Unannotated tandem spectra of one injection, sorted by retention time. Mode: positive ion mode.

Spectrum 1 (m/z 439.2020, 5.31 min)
<pre>
381.193,0.065
307.160,0.031
267.122,0.093
249.110,0.039
237.117,0.031
223.097,0.025
215.095,0.035
209.088,0.042
209.075,0.038
207.067,0.059
181.085,0.030
158.052,0.054
157.050,1.000
149.030,0.060
149.023,0.074
114.091,0.035
99.008,0.245
87.045,0.025
</pre>

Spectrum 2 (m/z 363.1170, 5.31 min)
<pre>
328.180,0.179
323.147,0.172
305.158,0.177
305.145,0.298
305.132,0.367
305.099,0.729
263.149,0.199
263.118,0.186
248.063,0.160
247.059,1.000
227.135,0.211
219.098,0.274
211.014,0.172
179.072,0.179
161.107,0.179
157.083,0.525
149.022,0.383
112.109,0.174
</pre>

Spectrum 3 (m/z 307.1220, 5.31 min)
<pre>
290.215,0.999
289.151,0.378
262.205,0.363
261.153,0.597
248.205,0.403
243.140,0.358
219.141,0.507
207.077,0.807
161.136,0.413
159.116,0.612
150.024,0.568
149.026,1.000
149.020,0.480
137.096,0.348
136.074,0.483
123.084,0.388
120.091,0.353
83.090,0.353
</pre>

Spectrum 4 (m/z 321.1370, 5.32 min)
<pre>
304.164,0.171
303.161,1.000
263.127,0.146
261.113,0.109
240.061,0.106
221.124,0.114
219.098,0.079
217.084,0.086
205.091,0.081
203.093,0.096
193.092,0.284
193.083,0.364
154.067,0.088
137.108,0.086
119.087,0.113
114.094,0.109
114.037,0.093
87.049,0.076
</pre>

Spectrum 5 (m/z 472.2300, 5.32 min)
<pre>
370.262,0.467
327.194,0.772
303.193,0.455
207.064,0.755
175.141,0.437
159.129,0.509
112.114,1.000
</pre>

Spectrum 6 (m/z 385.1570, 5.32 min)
<pre>
327.176,0.147
311.193,0.113
311.174,0.127
267.159,0.130
267.119,0.095
255.122,0.107
253.145,0.624
253.106,1.000
251.108,0.097
215.046,0.092
195.065,0.235
183.065,0.413
181.087,0.403
161.115,0.087
139.073,0.090
123.044,0.282
111.041,0.088
109.027,0.250
</pre>

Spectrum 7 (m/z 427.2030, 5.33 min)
<pre>
369.231,0.206
369.219,0.215
369.186,0.148
309.171,0.146
295.152,1.000
255.121,0.287
237.108,0.264
209.117,0.295
196.172,0.231
195.096,0.157
193.084,0.167
183.061,0.493
181.086,0.603
138.069,0.303
123.043,0.471
114.099,0.154
114.091,0.160
112.110,0.181
</pre>

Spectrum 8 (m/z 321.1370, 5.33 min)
<pre>
321.137,0.112
304.168,0.095
303.178,0.226
303.160,1.000
263.179,0.078
263.133,0.172
263.124,0.070
240.100,0.106
240.067,0.175
233.065,0.090
205.088,0.067
193.083,0.750
177.093,0.073
166.135,0.081
157.103,0.070
147.113,0.064
123.080,0.084
106.078,0.086
</pre>

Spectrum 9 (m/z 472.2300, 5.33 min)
<pre>
178.148,1.000
</pre>

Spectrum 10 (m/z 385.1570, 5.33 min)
<pre>
325.196,0.128
311.163,0.115
304.147,0.204
267.163,0.171
255.124,0.112
254.142,0.119
254.105,0.136
253.144,0.634
253.107,1.000
195.102,0.185
195.062,0.533
183.063,0.446
182.092,0.200
181.083,0.230
169.087,0.128
123.046,0.192
109.031,0.313
109.025,0.153
</pre>

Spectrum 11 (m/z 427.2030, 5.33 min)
<pre>
427.198,0.456
370.223,0.183
369.224,0.586
367.211,0.312
313.176,0.141
296.159,0.177
295.153,1.000
269.136,0.152
251.124,0.136
239.092,0.327
225.115,0.185
218.095,0.169
195.104,0.142
183.067,0.137
179.109,0.172
139.080,0.197
123.042,0.272
114.091,0.224
</pre>

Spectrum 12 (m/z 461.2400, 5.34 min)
<pre>
461.244,0.304
403.157,0.210
331.176,0.191
307.049,0.204
295.099,0.326
272.147,0.191
227.138,0.304
199.101,0.207
177.113,0.512
163.113,0.201
149.021,0.276
144.075,0.502
139.043,0.185
133.093,1.000
133.082,0.499
131.089,0.204
90.063,0.201
89.062,0.937
</pre>

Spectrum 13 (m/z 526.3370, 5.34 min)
<pre>
526.334,0.903
454.325,0.438
389.801,0.268
325.269,0.408
324.756,0.722
276.739,0.432
275.210,0.288
269.138,0.265
268.215,0.659
267.164,0.268
242.138,0.560
228.161,1.000
227.180,0.525
220.071,0.259
210.151,0.514
141.089,0.280
114.088,0.663
100.078,0.354
</pre>

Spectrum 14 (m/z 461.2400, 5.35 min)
<pre>
461.243,1.000
443.249,0.197
379.148,0.236
341.243,0.193
295.121,0.484
295.104,0.226
295.087,0.256
275.176,0.253
265.124,0.287
232.137,0.197
177.111,0.555
165.068,0.315
133.086,0.594
100.113,0.220
97.065,0.218
89.067,0.364
89.061,0.348
89.056,0.254
</pre>

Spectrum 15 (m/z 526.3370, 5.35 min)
<pre>
526.337,0.713
454.330,0.526
453.841,0.679
397.301,0.381
388.297,0.842
381.805,0.439
358.267,0.425
341.240,0.377
337.207,0.362
331.742,0.520
325.260,0.765
324.765,0.371
324.751,0.525
275.218,0.603
268.210,0.570
228.159,0.593
210.152,0.611
114.093,1.000
</pre>

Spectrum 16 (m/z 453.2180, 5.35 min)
<pre>
435.244,0.297
435.226,0.298
393.228,0.226
365.231,1.000
365.197,0.481
347.238,0.210
339.178,0.199
310.173,0.195
309.168,0.581
293.186,0.204
281.141,0.250
267.123,0.432
237.140,0.217
223.090,0.379
218.182,0.238
195.101,0.256
193.084,0.339
112.113,0.458
</pre>

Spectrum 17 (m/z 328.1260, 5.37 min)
<pre>
214.044,0.024
208.099,0.030
195.098,0.020
178.059,0.078
177.055,1.000
152.109,0.026
149.060,0.047
146.034,0.049
145.029,0.754
122.072,0.043
121.066,0.550
117.999,0.024
117.038,0.120
117.029,0.026
114.091,0.043
93.076,0.030
77.040,0.024
</pre>

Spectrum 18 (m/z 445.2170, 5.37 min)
<pre>
445.220,0.229
415.206,0.099
414.225,0.128
385.259,0.118
327.213,0.134
327.187,0.100
313.194,0.289
313.164,1.000
255.162,0.115
255.127,0.153
237.148,0.369
197.123,0.128
195.102,0.208
183.069,0.126
181.081,0.282
155.071,0.113
149.029,0.118
139.073,0.097
</pre>

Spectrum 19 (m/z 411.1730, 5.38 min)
<pre>
393.185,0.716
375.177,0.610
353.189,0.863
323.159,0.801
283.117,0.683
279.162,0.958
279.111,0.679
268.134,0.789
265.145,0.626
255.089,0.593
254.221,1.000
253.151,0.789
239.138,0.618
215.152,0.537
209.175,0.545
209.087,0.748
121.067,0.547
112.118,0.683
</pre>

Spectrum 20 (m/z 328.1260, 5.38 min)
<pre>
208.096,0.042
178.059,0.038
177.056,1.000
149.058,0.025
146.030,0.044
145.029,0.806
122.075,0.036
121.065,0.403
117.035,0.063
114.096,0.046
114.090,0.033
</pre>

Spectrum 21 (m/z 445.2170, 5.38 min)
<pre>
313.197,0.273
313.167,1.000
255.119,0.174
253.147,0.254
253.135,0.166
238.155,0.186
237.148,0.194
210.165,0.107
197.127,0.124
197.116,0.121
195.105,0.123
183.069,0.304
181.083,0.306
179.110,0.124
139.072,0.184
123.046,0.108
116.076,0.108
112.113,0.156
</pre>

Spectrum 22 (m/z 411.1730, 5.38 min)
<pre>
353.187,0.783
351.211,0.469
349.237,0.474
323.179,0.506
279.169,0.449
279.154,0.910
279.117,1.000
265.107,0.917
239.133,0.497
223.098,0.776
223.088,0.437
197.115,0.513
183.060,0.455
181.084,0.852
161.129,0.610
123.042,0.429
114.092,0.531
112.108,0.752
</pre>

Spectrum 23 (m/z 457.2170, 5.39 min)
<pre>
397.230,0.091
397.215,0.108
369.224,0.113
369.197,0.096
325.163,1.000
311.156,0.123
267.134,0.133
267.121,0.243
255.133,0.100
253.143,0.174
253.103,0.109
209.087,0.227
195.116,0.138
195.101,0.113
181.091,0.134
165.057,0.092
164.109,0.199
112.112,0.164
</pre>

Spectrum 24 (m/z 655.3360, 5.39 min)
<pre>
638.282,0.537
636.464,0.484
625.325,0.716
569.998,0.526
555.559,1.000
532.174,0.526
471.378,0.484
415.345,0.411
415.125,0.937
409.200,0.474
362.702,0.421
341.264,0.663
306.152,0.537
288.127,0.537
240.100,0.421
239.141,0.400
239.124,0.505
112.042,0.411
</pre>

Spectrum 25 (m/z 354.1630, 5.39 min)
<pre>
354.161,0.337
336.196,0.367
324.156,0.361
255.082,0.474
251.123,0.331
237.176,0.337
223.103,0.341
181.097,0.434
181.081,0.720
163.079,0.491
153.053,0.403
137.138,0.852
137.098,0.337
135.092,0.539
125.064,0.343
123.081,1.000
109.101,0.403
107.084,0.432
</pre>

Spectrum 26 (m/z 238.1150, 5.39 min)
<pre>
221.134,0.034
220.140,0.032
220.132,0.080
208.121,0.032
196.111,0.030
195.105,0.026
192.144,0.069
165.058,0.027
138.061,0.052
138.055,0.183
137.096,0.028
135.020,0.040
121.101,0.028
111.064,0.059
111.023,0.028
110.061,1.000
95.088,0.028
92.052,0.025
</pre>

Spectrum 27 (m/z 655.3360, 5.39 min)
<pre>
638.316,0.409
638.170,0.462
619.279,0.624
574.062,0.677
565.372,0.495
545.225,0.559
386.157,0.387
373.196,1.000
357.293,0.377
341.236,0.538
327.196,0.721
230.087,0.398
230.053,0.398
221.133,0.742
199.063,0.377
188.106,0.462
133.091,0.570
89.060,0.398
</pre>

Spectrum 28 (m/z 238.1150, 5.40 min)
<pre>
223.134,0.038
220.135,0.071
203.071,0.046
193.082,0.035
192.136,0.077
149.019,0.038
141.075,0.071
139.055,0.044
138.059,0.106
138.053,0.086
137.098,0.038
111.061,0.050
110.066,0.311
110.061,1.000
95.089,0.043
83.084,0.036
82.065,0.043
67.055,0.058
</pre>

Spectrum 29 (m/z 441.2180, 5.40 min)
<pre>
353.197,0.490
323.184,0.130
309.184,0.279
309.165,1.000
269.142,0.186
267.127,0.131
265.109,0.127
255.127,0.148
251.127,0.413
237.113,0.264
207.099,0.123
195.096,0.182
193.078,0.122
181.085,0.181
177.096,0.140
139.073,0.106
123.046,0.182
112.118,0.192
</pre>

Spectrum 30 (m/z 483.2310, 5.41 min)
<pre>
468.460,0.350
465.279,0.431
439.269,0.274
423.228,0.425
399.386,0.341
395.221,0.336
351.176,1.000
349.111,0.416
295.240,0.332
295.160,0.335
279.136,0.323
253.112,0.288
251.124,0.491
237.105,0.341
215.168,0.279
183.067,0.288
123.080,0.417
89.064,0.331
</pre>

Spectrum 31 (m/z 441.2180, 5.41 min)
<pre>
382.225,0.074
367.212,0.111
353.200,0.092
353.188,0.077
323.192,0.110
310.167,0.085
309.170,1.000
256.191,0.089
255.126,0.096
253.145,0.169
253.110,0.091
251.129,0.315
207.100,0.101
195.101,0.206
193.087,0.208
181.084,0.112
149.022,0.102
139.080,0.081
</pre>

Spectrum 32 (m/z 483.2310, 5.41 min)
<pre>
483.224,1.000
466.318,0.298
465.292,0.421
465.209,0.459
447.084,0.359
425.218,0.317
423.246,0.299
409.229,0.336
351.177,0.569
351.160,0.840
295.157,0.364
191.106,0.303
177.086,0.298
144.070,0.378
133.084,0.383
121.105,0.398
114.093,0.317
112.112,0.387
</pre>

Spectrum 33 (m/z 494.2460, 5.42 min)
<pre>
123.082,0.830
112.119,0.587
112.110,1.000
</pre>

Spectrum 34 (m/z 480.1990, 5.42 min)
<pre>
393.263,0.020
266.125,0.021
266.109,0.105
265.108,1.000
207.067,0.214
189.055,0.020
149.025,0.052
89.060,0.022
</pre>

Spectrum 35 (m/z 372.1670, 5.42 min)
<pre>
331.160,0.032
312.000,0.032
302.132,0.069
262.115,0.040
254.132,0.074
245.053,0.035
238.153,0.035
234.074,0.034
208.060,0.060
203.045,0.036
177.129,0.039
176.093,0.033
175.123,0.044
157.102,0.037
154.125,0.061
112.113,1.000
101.066,0.064
84.093,0.032
</pre>

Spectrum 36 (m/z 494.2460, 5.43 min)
<pre>
494.351,0.006
494.270,1.000
</pre>

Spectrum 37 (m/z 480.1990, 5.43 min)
<pre>
480.202,0.022
462.233,0.032
423.235,0.028
376.125,0.025
266.111,0.120
265.108,1.000
209.083,0.021
208.065,0.048
207.067,0.285
189.057,0.034
149.026,0.094
133.087,0.047
112.116,0.023
102.066,0.026
89.063,0.025
</pre>

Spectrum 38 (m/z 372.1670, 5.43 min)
<pre>
329.191,0.088
329.126,0.073
317.136,0.062
291.168,0.072
279.180,0.067
248.070,0.052
244.177,0.064
226.197,0.064
209.093,0.055
195.067,0.057
167.092,0.068
155.074,0.056
154.049,0.064
147.117,0.055
123.090,0.095
123.078,0.066
112.112,1.000
95.088,0.068
</pre>

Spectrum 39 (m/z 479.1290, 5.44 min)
<pre>
421.114,0.129
375.105,0.102
363.140,0.026
305.113,0.028
305.101,0.063
287.091,0.023
273.098,0.034
265.109,1.000
255.085,0.046
247.056,0.028
229.047,0.147
208.070,0.032
207.067,0.451
189.056,0.031
179.028,0.043
149.033,0.043
149.023,0.123
133.085,0.023
</pre>

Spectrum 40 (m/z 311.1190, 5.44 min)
<pre>
293.175,0.186
293.163,0.058
265.124,0.076
254.147,0.065
253.141,1.000
237.108,0.083
225.120,0.064
206.162,0.060
195.106,0.079
187.142,0.052
177.097,0.101
139.072,0.106
137.056,0.127
134.057,0.057
123.085,0.056
123.078,0.061
123.044,0.207
107.084,0.082
</pre>

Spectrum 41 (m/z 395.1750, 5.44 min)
<pre>
395.177,0.831
378.198,0.549
377.192,0.411
337.204,0.544
337.176,0.357
337.164,1.000
335.196,0.420
335.184,0.469
323.140,0.352
314.152,0.409
307.196,0.372
307.184,0.372
263.131,0.881
223.087,0.372
205.086,0.679
177.102,0.385
149.024,0.563
112.112,0.761
</pre>

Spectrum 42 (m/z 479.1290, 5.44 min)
<pre>
422.121,0.037
421.109,0.128
375.118,0.041
375.097,0.062
363.142,0.032
305.103,0.058
273.093,0.056
266.110,0.032
265.108,1.000
255.090,0.036
247.057,0.041
229.051,0.318
215.054,0.038
207.066,0.399
179.032,0.080
149.024,0.227
133.087,0.027
112.113,0.045
</pre>

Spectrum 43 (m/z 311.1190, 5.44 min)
<pre>
293.175,0.139
254.147,0.058
253.143,1.000
237.105,0.096
230.040,0.084
227.062,0.117
211.122,0.057
207.099,0.068
195.067,0.054
189.004,0.067
165.051,0.049
161.101,0.090
151.114,0.066
137.059,0.051
126.132,0.062
123.045,0.340
101.067,0.069
99.082,0.050
</pre>

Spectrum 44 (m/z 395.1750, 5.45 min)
<pre>
395.171,1.000
377.189,0.334
337.196,0.224
337.161,0.340
335.185,0.224
307.155,0.516
263.128,0.297
251.127,0.273
250.157,0.176
227.130,0.181
209.078,0.207
207.067,0.313
205.085,0.252
193.086,0.267
149.033,0.195
123.084,0.288
123.042,0.190
112.110,0.583
</pre>

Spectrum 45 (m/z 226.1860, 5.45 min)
<pre>
212.124,0.068
211.133,0.071
210.135,0.155
196.115,0.080
145.144,0.167
145.137,0.093
144.138,1.000
144.083,0.201
143.090,0.096
126.127,0.155
109.109,0.148
109.100,0.358
91.052,0.073
83.087,0.346
71.049,0.157
70.065,0.076
67.060,0.087
67.055,0.080
</pre>

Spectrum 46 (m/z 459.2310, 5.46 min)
<pre>
372.205,0.248
371.226,0.260
371.207,1.000
342.207,0.165
327.185,0.199
296.164,0.165
273.139,0.267
255.123,0.239
253.141,0.495
239.126,0.703
220.954,0.199
213.112,0.434
196.109,0.206
195.102,0.266
195.092,0.173
183.076,0.176
181.087,0.225
149.030,0.205
</pre>

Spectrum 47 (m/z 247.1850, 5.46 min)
<pre>
189.169,0.106
189.135,0.060
173.132,0.069
172.128,0.067
166.086,0.172
165.149,0.163
165.137,0.616
148.080,0.073
146.064,0.058
145.097,0.089
131.084,0.052
121.062,0.051
105.077,0.060
105.069,0.070
83.087,0.058
83.063,1.000
83.054,0.126
79.057,0.068
</pre>

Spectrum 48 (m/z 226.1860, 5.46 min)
<pre>
211.140,0.056
197.065,0.046
196.116,0.086
184.086,0.035
155.083,0.042
145.147,0.054
144.138,1.000
127.118,0.039
123.082,0.080
109.102,0.421
109.075,0.079
105.073,0.043
91.056,0.042
85.070,0.042
83.087,0.255
81.071,0.036
69.068,0.041
67.055,0.044
</pre>

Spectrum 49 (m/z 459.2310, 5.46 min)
<pre>
377.146,0.153
372.210,0.182
371.216,0.306
371.203,1.000
371.185,0.157
313.164,0.147
255.126,0.196
253.147,0.446
253.135,0.208
239.140,0.265
239.123,0.276
207.066,0.201
195.103,0.279
195.094,0.144
183.061,0.155
181.084,0.594
123.044,0.232
112.112,0.142
</pre>

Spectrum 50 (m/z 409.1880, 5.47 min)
<pre>
409.186,1.000
352.181,0.159
351.218,0.145
351.180,0.610
321.167,0.242
293.137,0.176
279.124,0.153
277.140,0.248
269.105,0.195
237.109,0.243
223.094,0.306
219.117,0.216
215.132,0.153
149.018,0.197
147.050,0.145
139.118,0.173
139.077,0.163
124.056,0.148
</pre>

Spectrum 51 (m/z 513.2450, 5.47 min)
<pre>
496.293,0.509
495.238,0.445
453.241,0.815
439.228,0.500
425.185,0.461
400.196,0.500
381.206,0.637
381.188,1.000
309.166,0.633
267.119,0.461
255.119,0.602
251.140,0.546
251.128,0.673
236.156,0.625
182.134,0.500
169.085,0.383
123.043,0.617
112.114,0.617
</pre>

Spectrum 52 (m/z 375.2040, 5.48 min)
<pre>
335.144,1.000
318.111,0.275
318.091,0.197
317.193,0.170
294.169,0.330
293.206,0.236
288.166,0.180
276.163,0.406
247.136,0.337
189.054,0.226
173.130,0.233
159.116,0.275
157.104,0.213
149.028,0.170
125.068,0.207
123.080,0.229
114.091,0.387
112.113,0.249
</pre>

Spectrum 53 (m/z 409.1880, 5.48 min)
<pre>
409.188,1.000
391.175,0.186
352.181,0.198
351.174,0.420
351.156,0.144
293.131,0.147
291.156,0.142
277.142,0.137
265.142,0.236
251.124,0.274
237.111,0.370
237.073,0.426
205.086,0.158
181.096,0.143
181.087,0.184
177.091,0.161
125.029,0.137
112.119,0.151
</pre>

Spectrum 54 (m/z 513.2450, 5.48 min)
<pre>
496.333,0.630
453.250,1.000
439.239,0.374
409.202,0.349
399.203,0.364
383.203,0.692
381.197,0.460
351.181,0.414
325.160,0.323
281.138,0.455
267.115,0.390
237.114,0.388
228.136,0.470
181.092,0.541
171.105,0.349
150.030,0.419
149.026,0.404
97.104,0.460
</pre>

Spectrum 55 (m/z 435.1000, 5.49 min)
<pre>
288.114,0.043
287.110,0.505
269.100,0.037
265.109,0.042
230.074,0.043
230.065,0.032
229.069,1.000
207.067,0.125
171.069,0.034
149.029,0.030
149.020,0.057
</pre>

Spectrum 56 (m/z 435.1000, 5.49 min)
<pre>
288.112,0.035
287.110,0.542
269.101,0.043
265.105,0.032
230.078,0.026
230.069,0.025
229.069,1.000
208.077,0.023
207.064,0.096
193.051,0.027
149.025,0.116
</pre>

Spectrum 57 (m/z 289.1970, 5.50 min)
<pre>
208.156,0.035
207.149,0.314
190.151,0.050
190.140,0.050
189.139,1.000
180.136,0.022
177.145,0.028
177.137,0.026
172.112,0.049
163.129,0.029
162.129,0.319
125.075,0.059
108.079,0.036
107.061,0.478
94.066,0.021
83.088,0.035
82.066,0.031
80.049,0.072
</pre>

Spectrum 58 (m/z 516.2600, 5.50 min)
<pre>
516.282,1.000
</pre>

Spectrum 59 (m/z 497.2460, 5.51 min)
<pre>
439.238,1.000
409.256,0.402
409.232,0.739
367.213,0.322
365.202,0.542
365.171,0.363
351.177,0.333
325.168,0.379
283.119,0.527
269.142,0.384
251.131,0.333
248.166,0.348
209.079,0.317
197.089,0.368
184.161,0.389
152.088,0.379
118.089,0.322
114.095,0.297
</pre>

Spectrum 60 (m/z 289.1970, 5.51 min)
<pre>
208.154,0.066
207.149,0.438
190.143,0.075
189.138,1.000
180.144,0.052
177.143,0.036
173.114,0.038
172.115,0.114
162.128,0.322
150.129,0.049
125.076,0.043
125.068,0.028
108.063,0.028
107.062,0.556
94.066,0.048
82.065,0.035
80.053,0.073
80.046,0.032
</pre>

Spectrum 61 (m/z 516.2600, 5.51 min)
<pre>
516.334,0.008
516.282,1.000
</pre>

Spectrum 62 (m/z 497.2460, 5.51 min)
<pre>
480.318,0.578
479.261,0.459
440.247,0.465
439.232,0.662
415.193,0.611
409.260,0.768
409.240,0.696
379.219,0.454
353.202,0.584
351.175,0.586
281.079,0.688
265.101,0.471
251.135,0.734
193.080,0.497
146.099,0.478
123.083,0.701
112.114,0.487
112.109,1.000
</pre>

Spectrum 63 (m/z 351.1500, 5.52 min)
<pre>
334.222,0.100
294.884,0.097
294.152,0.178
293.176,0.234
293.138,1.000
291.169,0.161
291.143,0.096
237.114,0.174
223.099,0.279
221.118,0.114
194.198,0.111
191.109,0.118
179.113,0.162
179.067,0.133
163.110,0.121
136.082,0.102
112.110,0.242
111.083,0.288
</pre>

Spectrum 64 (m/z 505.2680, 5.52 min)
<pre>
487.203,0.218
459.828,0.212
389.830,0.304
306.137,0.334
297.693,0.222
259.118,0.321
237.163,0.297
207.071,0.305
199.096,0.198
177.123,0.297
166.123,0.268
149.024,0.327
144.078,0.483
144.072,0.308
133.086,1.000
121.107,0.231
89.062,0.444
89.056,0.215
</pre>

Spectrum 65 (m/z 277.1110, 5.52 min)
<pre>
201.046,0.126
196.094,0.121
195.149,0.198
187.150,0.172
183.125,0.240
157.042,1.000
154.120,0.117
153.032,0.112
151.073,0.168
139.087,0.142
138.057,0.142
127.060,0.131
123.078,0.112
119.091,0.114
114.092,0.203
113.076,0.177
106.077,0.191
105.071,0.115
</pre>

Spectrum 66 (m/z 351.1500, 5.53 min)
<pre>
333.177,0.128
305.172,0.245
294.148,0.124
294.136,0.124
293.181,0.231
293.169,0.174
293.137,1.000
291.162,0.248
275.146,0.149
270.152,0.157
263.138,0.117
263.126,0.153
237.116,0.159
237.108,0.111
187.092,0.121
179.068,0.113
164.115,0.136
112.111,0.177
</pre>

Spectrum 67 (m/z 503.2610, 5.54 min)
<pre>
372.210,0.256
371.236,0.101
371.205,1.000
351.132,0.079
313.198,0.083
313.166,0.240
311.184,0.152
295.190,0.120
255.126,0.154
253.142,0.173
247.108,0.094
239.127,0.146
209.113,0.096
197.076,0.101
195.115,0.152
195.099,0.077
181.085,0.202
110.062,0.077
</pre>

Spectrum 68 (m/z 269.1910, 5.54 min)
<pre>
223.223,0.170
213.066,0.182
177.073,0.146
172.061,0.145
152.111,0.743
152.103,0.425
149.024,0.253
125.097,0.414
124.121,0.142
124.112,1.000
123.090,0.134
117.066,0.150
111.084,0.248
109.117,0.212
109.100,0.194
107.090,0.893
100.112,0.519
97.104,0.191
</pre>

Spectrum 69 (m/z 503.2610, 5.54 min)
<pre>
486.265,0.131
443.261,0.241
385.237,0.196
385.217,0.143
376.236,0.148
372.214,0.302
371.214,0.439
371.201,1.000
313.205,0.128
313.173,0.218
313.161,0.158
311.187,0.576
255.164,0.206
255.153,0.219
255.128,0.200
255.114,0.173
251.175,0.129
239.131,0.177
</pre>

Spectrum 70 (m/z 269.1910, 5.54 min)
<pre>
253.183,0.138
213.010,0.142
205.064,0.108
195.082,0.241
177.066,0.133
170.128,0.167
152.108,0.871
152.088,0.117
149.025,0.512
145.039,0.133
126.095,0.131
125.096,0.238
124.113,1.000
121.070,0.186
103.050,0.110
100.114,0.340
83.086,0.122
79.058,0.174
</pre>

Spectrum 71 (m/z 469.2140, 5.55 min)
<pre>
469.216,1.000
407.244,0.400
395.201,0.446
367.246,0.488
351.214,0.561
281.138,0.873
267.126,0.353
251.179,0.308
251.130,0.414
239.088,0.454
235.136,0.405
209.086,0.307
181.086,0.318
149.027,0.391
137.058,0.382
123.039,0.347
112.119,0.345
112.112,0.354
</pre>

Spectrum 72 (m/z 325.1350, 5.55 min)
<pre>
307.188,0.316
296.090,0.266
285.042,0.361
267.157,0.276
243.111,0.266
225.115,0.424
211.099,0.330
208.174,1.000
208.164,0.254
167.026,0.253
139.077,0.605
139.012,0.284
123.082,0.731
123.041,0.695
112.117,0.476
111.093,0.334
83.088,0.284
77.039,0.253
</pre>

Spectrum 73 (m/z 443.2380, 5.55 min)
<pre>
425.232,0.441
385.219,0.453
383.240,0.548
319.179,0.482
313.169,0.560
311.188,0.793
311.140,0.426
255.172,0.442
255.154,0.512
253.149,0.679
251.125,0.643
211.090,0.575
198.146,0.433
197.115,0.482
195.103,0.875
183.069,0.619
181.089,1.000
151.074,0.393
</pre>

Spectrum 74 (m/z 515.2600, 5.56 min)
<pre>
498.340,0.387
427.226,0.378
397.221,0.410
383.204,1.000
369.181,0.316
357.189,0.350
339.287,0.350
309.166,0.364
283.155,0.341
269.138,0.650
267.117,0.512
255.224,0.332
253.148,0.830
237.152,0.364
213.131,0.323
195.107,0.355
180.128,0.346
119.054,0.378
</pre>

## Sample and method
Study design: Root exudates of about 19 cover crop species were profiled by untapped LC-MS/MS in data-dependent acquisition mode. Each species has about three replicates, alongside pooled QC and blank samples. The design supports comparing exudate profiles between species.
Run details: run type: blank
Data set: CoverCrop RootExudates LCMS/MS DDA
